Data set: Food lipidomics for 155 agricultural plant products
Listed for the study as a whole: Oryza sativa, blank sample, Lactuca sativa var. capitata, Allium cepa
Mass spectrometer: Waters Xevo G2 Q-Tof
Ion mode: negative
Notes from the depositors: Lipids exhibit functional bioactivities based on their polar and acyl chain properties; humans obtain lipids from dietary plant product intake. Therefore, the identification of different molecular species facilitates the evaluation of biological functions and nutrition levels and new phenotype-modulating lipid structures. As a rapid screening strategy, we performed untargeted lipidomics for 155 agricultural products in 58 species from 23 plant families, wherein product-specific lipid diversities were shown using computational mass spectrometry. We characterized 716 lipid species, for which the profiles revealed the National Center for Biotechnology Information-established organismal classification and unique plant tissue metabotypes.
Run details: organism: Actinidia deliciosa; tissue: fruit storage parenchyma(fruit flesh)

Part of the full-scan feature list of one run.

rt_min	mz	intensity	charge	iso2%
7.72	923.720	3.6e2	-	-
7.72	197.810	2.9e2	-	-
7.72	673.482	1.8e2	-	-
7.73	142.886	2.0e2	-	-
7.73	693.451	2.6e2	-	-
7.73	158.979	2.0e2	-	-
7.74	141.934	2.8e2	-	-
7.74	115.005	2.7e2	-	-
7.74	159.068	1.6e2	-	-
7.74	239.129	1.4e2	-	-
7.74	912.694	3.7e2	-	-
7.74	286.751	2.4e2	-	-
7.75	144.881	3.8e2	-	-
7.75	187.944	2.8e2	-	-
7.75	938.698	2.2e2	-	-
7.75	669.449	2.0e2	-	-
7.75	300.199	1.5e2	-	-
7.75	102.950	3.3e2	-	-
7.75	106.038	1.6e2	-	-
7.76	157.931	2.8e2	-	-
7.76	162.841	1.6e2	-	-
7.77	180.837	3.4e2	-	-
7.77	914.680	1.3e2	-	-
7.77	145.929	2.9e2	-	-
7.77	148.052	2.2e2	-	-
7.77	182.833	1.0e2	-	-
7.78	669.441	3.4e2	-	-
7.78	174.957	1.2e2	-	-
7.78	110.025	1.2e2	-	-
7.78	319.234	1.1e2	-	-
7.78	101.937	1.0e2	-	-
7.78	673.486	2.3e2	1	-
7.78	141.018	1.2e2	-	-
7.78	921.716	3.8e2	-	-
7.78	142.881	3.1e2	-	-
7.78	192.028	1.8e2	-	-
7.78	125.034	1.1e2	-	-
7.79	320.709	1.9e2	-	-
7.79	137.005	1.7e2	-	-
7.79	322.721	1.6e2	-	-
7.79	144.920	2.6e2	-	-
7.80	199.810	3.9e2	-	-
7.80	698.492	1.5e2	-	-
7.80	124.054	1.3e2	-	-
7.80	695.455	4.9e2	-	-
7.80	432.624	1.8e2	-	-
7.80	561.562	3.2e2	-	-
7.80	699.494	2.3e2	-	-
7.80	692.446	1.2e2	-	-
7.81	669.455	4.7e2	-	-
7.81	322.709	2.0e2	-	-
7.81	123.057	1.8e2	-	-
7.81	121.038	1.3e2	-	-
7.82	138.017	1.1e2	-	-
7.82	112.012	1.0e2	-	-
7.83	127.050	1.9e2	-	-
7.83	197.811	3.9e2	-	-
7.83	107.023	1.8e2	-	-
7.83	116.924	1.1e2	-	-
7.84	750.629	2.6e2	-	-
7.84	148.051	2.1e2	-	-
7.84	156.898	9.6e1	-	-
7.84	195.813	3.9e2	-	-
7.84	159.978	1.7e2	-	-
7.85	1290.979	2.9e2	-	-
7.85	101.934	2.8e2	-	-
7.85	121.043	1.1e2	-	-
7.85	200.859	1.5e2	-	-
7.85	106.043	2.9e2	-	-
7.85	691.431	9.8e1	-	-
7.86	137.032	1.8e2	-	-
7.86	115.003	1.7e2	-	-
7.86	134.039	1.6e2	-	-
7.86	672.477	1.4e2	-	-
7.86	125.039	2.1e2	-	-
7.87	698.497	1.8e2	-	-
7.88	320.715	3.0e2	-	-
7.88	697.467	2.0e2	-	-
7.88	162.840	1.9e2	-	-
7.88	157.930	1.2e2	-	-
7.88	231.937	9.6e1	-	-
7.88	758.455	9.3e1	-	-
7.89	146.965	3.6e2	-	-
7.89	300.206	1.8e2	-	-
7.89	124.050	1.3e2	-	-
7.90	699.490	2.2e2	-	-
7.90	195.816	4.8e2	-	-
7.90	693.449	3.6e2	-	-
7.90	148.052	2.2e2	-	-
7.91	137.029	1.8e2	-	-
7.91	197.808	4.4e2	-	-
7.92	144.880	4.7e2	-	-
7.92	320.717	2.3e2	-	-
7.92	288.755	1.1e2	-	-
7.92	134.035	1.2e2	-	-
7.93	138.022	3.5e2	-	-
7.93	696.473	2.8e2	-	-
7.93	700.498	1.1e2	-	-
7.93	257.817	1.7e2	-	-
7.93	897.704	1.1e2	-	-
7.93	669.446	3.6e2	-	-
7.93	223.845	1.1e2	-	-
7.93	119.027	1.1e2	-	-
7.94	123.057	1.2e2	-	-
7.94	102.936	9.5e1	-	-
7.95	914.726	3.0e2	-	-
7.95	115.005	3.3e2	-	-
7.95	897.731	1.9e2	-	-
7.95	293.174	9.6e1	-	-
7.95	106.043	2.0e2	-	-
7.95	286.760	1.7e2	-	-
7.95	670.461	1.6e2	-	-
7.95	691.440	1.0e2	-	-
7.96	195.809	3.4e2	-	-
7.96	142.883	3.0e2	-	-
7.96	146.879	1.9e2	-	-
7.96	915.711	1.8e2	-	-
7.96	123.018	1.5e2	-	-
7.97	699.495	1.8e2	-	-
7.97	187.943	3.3e2	-	-
7.97	924.744	2.5e2	-	-
7.97	139.008	2.1e2	-	-
7.97	697.483	2.6e2	-	-
7.97	245.945	1.2e2	-	-
7.97	670.442	1.2e2	-	-
7.98	127.047	4.3e2	-	-
7.98	187.092	1.0e2	-	-
7.99	144.881	3.4e2	-	-
7.99	693.439	2.2e2	-	-
7.99	148.047	1.3e2	-	-
7.99	320.716	1.8e2	-	-
8.00	223.843	1.5e2	-	-
8.00	185.911	2.5e2	-	-
8.00	142.881	1.7e2	-	-
8.00	160.055	9.7e1	-	-
8.01	221.843	3.6e2	-	-
8.01	162.837	2.9e2	-	-
8.01	915.705	2.5e2	-	-
8.01	157.934	2.0e2	-	-
8.01	112.986	1.0e2	-	-
8.01	133.014	4.0e2	-	-
8.01	186.930	2.4e2	-	-
8.01	191.051	2.0e2	-	-
8.01	924.732	1.8e2	-	-
8.01	201.961	1.8e2	-	-
8.01	286.757	1.8e2	-	-
8.02	699.489	1.5e2	-	-
8.02	192.025	1.1e2	-	-
8.02	130.043	2.0e2	-	-
8.02	192.016	1.8e2	-	-
8.02	144.877	4.6e2	-	-
8.03	913.707	3.9e2	-	-
8.03	106.037	2.2e2	-	-
8.03	691.428	1.4e2	-	-
8.03	916.708	1.3e2	-	-
8.03	159.066	1.1e2	-	-
8.04	160.893	1.9e2	-	-
8.04	670.453	1.6e2	-	-
8.04	187.942	3.8e2	-	-
8.04	907.748	2.3e2	-	-
8.04	107.026	1.2e2	-	-
8.04	672.473	3.4e2	-	-
8.04	315.194	2.7e2	-	-
8.04	129.017	1.7e2	-	-
8.05	697.485	3.5e2	1	-
8.05	914.694	1.2e2	-	-
8.06	142.881	3.2e2	-	-
8.06	669.453	2.9e2	-	-
8.06	231.934	1.2e2	-	-
8.06	125.034	1.0e2	-	-
8.06	124.050	2.3e2	-	-
8.06	694.458	2.0e2	-	-
8.07	699.508	2.6e2	-	-
8.07	320.717	2.6e2	-	-
8.07	485.284	1.3e2	-	-
8.07	139.006	3.6e2	-	-
8.07	123.056	1.4e2	-	-
8.07	123.062	1.1e2	-	-
8.08	288.753	1.8e2	-	-
8.08	299.198	5.0e2	-	-
8.08	696.466	4.9e2	-	-
8.08	117.017	1.5e2	-	-
8.09	673.485	3.2e2	-	-
8.09	914.707	1.8e2	-	-
8.09	173.007	1.5e2	-	-
8.09	112.998	1.3e2	-	-
8.09	182.050	1.2e2	-	-
8.09	672.463	3.4e2	-	-
8.09	322.712	2.4e2	-	-
8.09	145.049	2.3e2	-	-
8.09	199.809	1.7e2	-	-
8.09	159.976	1.4e2	-	-
8.09	142.039	1.9e2	-	-
8.09	147.058	1.3e2	-	-
8.10	130.039	1.7e2	-	-
8.11	106.040	2.8e2	-	-
8.12	197.810	3.8e2	-	-
8.12	255.824	2.1e2	-	-
8.13	671.463	4.9e2	-	-
8.13	698.485	1.9e2	-	-
